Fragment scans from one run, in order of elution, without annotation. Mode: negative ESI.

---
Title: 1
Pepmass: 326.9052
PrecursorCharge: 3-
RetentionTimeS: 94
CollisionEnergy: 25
mz_array: [953.0728, 847.7644, 628.0976, 283.2447, 259.0153, 242.9464, 227.8210, 213.6515, 191.0766, 190.9277, 174.9559, 153.8116, 146.9384, 146.9011, 123.8173, 112.9853, 102.9483, 94.9509, 86.3479, 78.3085]
intensity_array: [79, 81, 85, 118, 71, 95, 75, 165, 69, 541, 999, 71, 482, 83, 67, 68, 137, 65, 64, 70]

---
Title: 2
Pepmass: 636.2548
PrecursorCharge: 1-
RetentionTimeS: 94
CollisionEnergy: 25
mz_array: [568.2583, 500.2808, 303.2339, 301.8994, 227.2010, 213.8029, 201.1138, 198.1411, 196.0373, 119.1154]
intensity_array: [137, 977, 999, 141, 178, 510, 277, 123, 244, 113]

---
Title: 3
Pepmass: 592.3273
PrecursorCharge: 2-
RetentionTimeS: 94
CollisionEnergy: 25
mz_array: [654.4128, 532.3096, 524.2806, 418.7251, 388.2551, 327.2348, 304.9152, 283.2446, 279.2330, 229.1945, 196.0379, 177.1644]
intensity_array: [49, 140, 999, 47, 103, 593, 83, 195, 234, 44, 115, 43]

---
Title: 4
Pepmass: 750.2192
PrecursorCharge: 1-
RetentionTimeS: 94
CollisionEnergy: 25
mz_array: [455.6425, 196.7075, 174.9564, 112.9850, 101.3737, 77.2637]
intensity_array: [205, 173, 240, 999, 146, 125]

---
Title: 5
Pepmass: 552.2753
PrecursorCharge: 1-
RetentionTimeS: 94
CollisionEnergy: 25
mz_array: [552.2836, 492.3126, 429.9257, 400.8358, 327.2763, 327.2341, 301.9041, 283.2442, 267.2337, 242.0764, 242.0447, 229.1970, 224.0693, 215.2158, 196.0382, 140.0117, 78.9582]
intensity_array: [129, 224, 43, 42, 61, 999, 48, 594, 799, 44, 194, 91, 119, 97, 133, 212, 71]

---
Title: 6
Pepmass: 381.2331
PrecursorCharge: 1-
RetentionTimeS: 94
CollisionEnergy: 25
mz_array: [381.2332, 214.0811, 96.9597]
intensity_array: [999, 33, 11]

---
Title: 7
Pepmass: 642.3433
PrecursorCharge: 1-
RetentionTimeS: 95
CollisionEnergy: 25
mz_array: [582.3285, 329.2509, 217.2534, 211.8987, 168.0424, 105.1010, 99.0219]
intensity_array: [381, 999, 393, 276, 289, 247, 254]

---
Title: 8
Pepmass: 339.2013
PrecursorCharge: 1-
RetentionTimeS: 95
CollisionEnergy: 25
mz_array: [339.2014, 186.9329, 173.0445, 139.1208, 121.8679]
intensity_array: [999, 7, 7, 6, 8]

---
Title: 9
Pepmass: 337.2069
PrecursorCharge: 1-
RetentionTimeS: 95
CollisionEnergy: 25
mz_array: [337.2070, 319.7111, 292.1308, 217.9963, 206.9735, 200.9670, 132.9788, 125.0071]
intensity_array: [999, 17, 16, 24, 35, 65, 51, 17]

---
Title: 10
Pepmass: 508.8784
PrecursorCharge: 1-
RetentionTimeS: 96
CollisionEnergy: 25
mz_array: [304.9152, 281.2496, 227.0331, 174.9560, 152.9957]
intensity_array: [268, 999, 56, 132, 141]

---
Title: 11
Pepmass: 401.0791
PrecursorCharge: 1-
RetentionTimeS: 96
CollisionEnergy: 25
mz_array: [357.0919, 331.1108, 313.0996, 264.9341, 248.9049, 121.1135, 112.9851]
intensity_array: [690, 999, 398, 136, 136, 105, 663]

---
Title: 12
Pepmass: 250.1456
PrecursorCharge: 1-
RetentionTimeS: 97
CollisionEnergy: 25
mz_array: [250.1456, 213.9621, 181.9165, 136.9333, 113.9885, 112.9848, 103.9193]
intensity_array: [999, 40, 22, 14, 24, 34, 32]

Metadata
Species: Homo sapiens
Mass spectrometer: ABI Sciex 6600 TripleTOF
Genotype: wild type
Strain: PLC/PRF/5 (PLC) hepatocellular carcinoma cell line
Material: Cultured cells
Sample: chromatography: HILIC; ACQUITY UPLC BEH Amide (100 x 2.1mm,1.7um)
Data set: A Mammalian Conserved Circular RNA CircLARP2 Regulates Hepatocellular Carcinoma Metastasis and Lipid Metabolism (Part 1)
